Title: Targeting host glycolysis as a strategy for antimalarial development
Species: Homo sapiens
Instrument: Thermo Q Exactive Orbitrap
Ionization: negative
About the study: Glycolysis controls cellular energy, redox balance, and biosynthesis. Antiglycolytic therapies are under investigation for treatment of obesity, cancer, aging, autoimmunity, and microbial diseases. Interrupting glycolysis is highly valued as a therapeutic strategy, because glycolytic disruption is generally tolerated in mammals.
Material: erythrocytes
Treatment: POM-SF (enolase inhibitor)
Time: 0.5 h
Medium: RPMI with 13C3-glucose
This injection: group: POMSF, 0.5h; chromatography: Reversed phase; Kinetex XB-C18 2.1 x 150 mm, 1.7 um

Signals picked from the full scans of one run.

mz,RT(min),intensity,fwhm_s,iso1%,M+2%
139.022,0.06,6.3e3,10,-,-
171.047,0.13,8.3e3,5,-,-
162.102,0.13,6.9e3,9,-,-
169.122,0.16,7.3e3,10,-,-
305.023,0.16,7.1e3,5,-,-
209.067,0.17,9.1e3,13,-,-
159.047,0.17,7.4e3,12,-,-
168.029,0.18,8.9e3,25,-,-
90.922,0.20,9.2e3,24,-,-
204.085,0.20,8.1e3,6,-,-
63.991,0.20,7.4e3,7,-,-
213.149,0.20,7.2e3,5,-,-
124.002,0.20,7.2e3,16,-,-
99.055,0.20,7.1e3,9,-,-
115.030,0.20,6.9e3,6,-,-
204.903,0.20,6.7e3,5,-,-
181.036,0.20,6.5e3,8,-,-
180.058,0.22,8.9e3,4,-,-
102.063,0.22,7.9e3,11,-,-
195.051,0.22,7.3e3,13,-,-
61.988,0.22,7.2e3,5,-,-
75.018,0.22,6.6e3,8,-,-
138.038,0.25,9.0e3,19,-,-
187.133,0.25,8.4e3,5,-,-
125.023,0.25,7.3e3,7,-,-
205.072,0.26,6.4e3,5,-,-
328.058,0.26,6.4e3,7,-,-
159.065,0.27,7.4e3,6,-,-
148.024,0.27,6.2e3,6,-,-
210.060,0.29,8.2e3,4,-,-
167.081,0.29,7.6e3,17,-,-
121.050,0.31,7.5e3,15,-,-
211.133,0.31,6.3e3,9,-,-
177.058,0.33,7.9e3,9,-,-
223.028,0.33,7.5e3,5,-,-
143.008,0.38,8.5e3,9,-,-
180.049,0.38,8.5e3,17,-,-
69.009,0.38,8.4e3,31,-,-
80.013,0.38,8.2e3,9,-,-
82.016,0.38,7.1e3,8,-,-
163.050,0.39,7.7e3,9,-,-
113.053,0.39,6.0e3,7,-,-
97.028,0.40,8.8e3,17,-,-
74.031,0.43,7.1e3,10,-,-
253.119,0.44,6.6e3,9,-,-
94.039,0.46,8.6e3,11,-,-
125.023,0.47,6.9e3,9,-,-
185.081,0.51,8.7e3,13,-,-
180.066,0.51,7.5e3,9,-,-
171.047,0.51,7.4e3,9,-,-
177.058,0.51,6.0e3,7,-,-
125.927,0.52,7.0e3,10,-,-
130.058,0.54,8.1e3,5,-,-
153.040,0.54,7.6e3,9,-,-
197.092,0.55,8.4e3,17,-,-
159.065,0.56,7.9e3,16,-,-
169.122,0.57,8.5e3,7,-,-
61.988,0.57,6.3e3,12,-,-
264.160,0.60,8.3e3,48,-,-
60.007,0.60,7.5e3,17,-,-
99.055,0.60,6.4e3,9,-,-
143.008,0.61,8.4e3,10,-,-
130.094,0.61,8.2e3,34,-,-
232.869,0.61,8.1e3,14,-,-
143.990,0.61,7.7e3,28,-,-
192.077,0.63,7.7e3,9,-,-
142.995,0.63,6.4e3,9,-,-
167.056,0.67,7.9e3,19,-,-
235.961,0.67,7.7e3,9,-,-
61.988,0.68,9.2e3,11,-,-
209.057,0.68,8.9e3,40,-,-
141.054,0.68,8.2e3,12,-,-
151.014,0.68,8.2e3,13,-,-
115.002,0.68,8.0e3,9,-,-
196.061,0.68,6.7e3,5,-,-
168.065,0.69,8.7e3,30,-,-
193.061,0.69,7.0e3,18,-,-
223.072,0.69,6.8e3,6,-,-
149.023,0.69,6.7e3,9,-,-
219.175,0.69,6.5e3,9,-,-
116.042,0.70,8.9e3,38,-,-
223.028,0.70,8.6e3,16,-,-
209.067,0.70,7.8e3,9,-,-
73.039,0.70,7.3e3,12,-,-
204.903,0.70,7.0e3,8,-,-
124.002,0.70,6.2e3,3,-,-
140.081,0.70,5.9e3,3,-,-
175.071,0.72,7.9e3,5,-,-
63.991,0.72,7.0e3,12,-,-
118.049,0.73,7.8e3,30,-,-
185.056,0.74,8.2e3,17,-,-
171.047,0.74,7.1e3,4,-,-
238.119,0.74,6.7e3,19,-,-
198.051,0.76,8.5e3,41,-,-
169.122,0.76,7.8e3,26,-,-
159.047,0.76,7.5e3,9,-,-
74.989,0.76,7.2e3,9,-,-
116.049,0.76,6.6e3,5,-,-
142.013,0.77,9.3e3,46,-,-
111.044,0.77,8.4e3,40,-,-
211.133,0.77,8.1e3,20,-,-
163.039,0.77,7.9e3,16,-,-
177.058,0.77,7.6e3,8,-,-
101.006,0.77,7.2e3,3,-,-
305.023,0.77,7.1e3,5,-,-
208.072,0.77,6.6e3,10,-,-
115.021,0.78,7.8e3,12,-,-
223.118,0.78,7.3e3,3,-,-
185.081,0.79,9.0e3,16,-,-
170.027,0.79,8.6e3,12,-,-
159.065,0.79,7.9e3,9,-,-
61.988,0.79,7.8e3,12,-,-
173.117,0.81,7.9e3,33,-,-
267.065,0.81,6.6e3,5,-,-
80.000,0.83,8.7e3,7,-,-
160.060,0.85,8.1e3,19,-,-
109.022,0.85,7.9e3,34,-,-
242.220,0.85,6.7e3,6,-,-
260.104,0.86,8.5e3,20,-,-
125.023,0.87,6.9e3,16,-,-
184.035,0.89,8.2e3,33,-,-
77.011,0.89,7.5e3,12,-,-
63.991,0.89,7.4e3,12,-,-
213.149,0.89,7.2e3,26,-,-
178.043,0.89,7.2e3,10,-,-
138.038,0.90,8.2e3,5,-,-
353.049,0.90,8.2e3,12,-,-
187.133,0.90,7.7e3,38,-,-
218.958,0.90,7.0e3,26,-,-
209.057,0.91,8.7e3,9,-,-
86.000,0.91,7.6e3,19,-,-
89.924,0.91,7.6e3,29,-,-
180.058,0.92,9.0e3,3,-,-
197.092,0.92,8.6e3,15,-,-
186.051,0.92,7.1e3,5,-,-
163.039,0.92,7.0e3,9,-,-
131.008,0.94,8.6e3,37,-,-
175.071,0.94,6.5e3,9,-,-
116.919,0.95,8.8e3,46,-,-
101.006,0.95,8.2e3,9,-,-
115.030,0.95,6.5e3,4,-,-
74.031,0.95,5.6e3,10,-,-
223.118,0.96,7.1e3,12,-,-
305.023,0.96,6.5e3,7,-,-
238.119,0.96,6.0e3,5,-,-
143.008,0.98,8.2e3,19,-,-
60.007,0.98,6.8e3,7,-,-
90.922,0.98,6.5e3,9,-,-
173.081,0.99,8.6e3,7,-,-
141.010,1.00,7.1e3,11,-,-
242.220,1.02,5.8e3,4,-,-
73.039,1.03,9.2e3,16,-,-
73.019,1.03,7.4e3,20,-,-
232.869,1.05,8.5e3,16,-,-
75.026,1.05,7.5e3,20,-,-
159.047,1.05,6.8e3,3,-,-
143.020,1.07,6.7e3,11,-,-
199.133,1.52,9.1e3,5,-,-
125.023,1.63,8.0e3,5,-,-
197.092,1.66,7.6e3,4,-,-
141.054,1.67,7.9e3,5,-,-
196.894,1.70,8.8e3,12,-,-
126.066,1.70,8.5e3,3,-,-
237.116,1.71,8.0e3,8,-,-
328.058,1.72,9.1e3,53,-,-
124.998,1.72,8.7e3,6,-,-
141.010,1.73,8.0e3,10,-,-
187.108,1.75,8.7e3,6,-,-
152.070,1.76,8.3e3,10,-,-
194.937,1.77,8.5e3,11,-,-
73.039,1.77,8.2e3,5,-,-
173.056,1.79,8.6e3,9,-,-
118.950,1.79,8.4e3,10,-,-
90.932,1.79,7.8e3,3,-,-
154.995,1.79,7.2e3,5,-,-
197.092,1.80,8.0e3,8,-,-
109.022,1.80,6.5e3,11,-,-
149.023,1.81,8.7e3,12,-,-
144.040,1.81,7.4e3,15,-,-
118.968,1.86,8.2e3,13,-,-
207.967,1.88,7.9e3,8,-,-
232.997,1.89,7.1e3,8,-,-
171.047,1.90,7.6e3,5,-,-
73.039,1.90,7.3e3,10,-,-
123.044,1.93,8.4e3,10,-,-
332.953,1.93,7.0e3,5,-,-
215.041,1.96,8.9e3,16,-,-
168.077,1.96,8.3e3,7,-,-
190.949,1.97,8.1e3,12,-,-
74.031,1.97,8.1e3,10,-,-
159.065,1.97,7.8e3,6,-,-
213.925,1.97,7.4e3,6,-,-
148.039,1.97,6.8e3,4,-,-
225.087,1.98,8.6e3,17,-,-
133.013,1.98,7.7e3,6,-,-
157.969,2.00,7.7e3,7,-,-
195.077,2.01,9.2e3,6,-,-
152.070,2.01,8.8e3,6,-,-
192.077,2.01,7.3e3,12,-,-
86.000,2.05,8.6e3,17,-,-
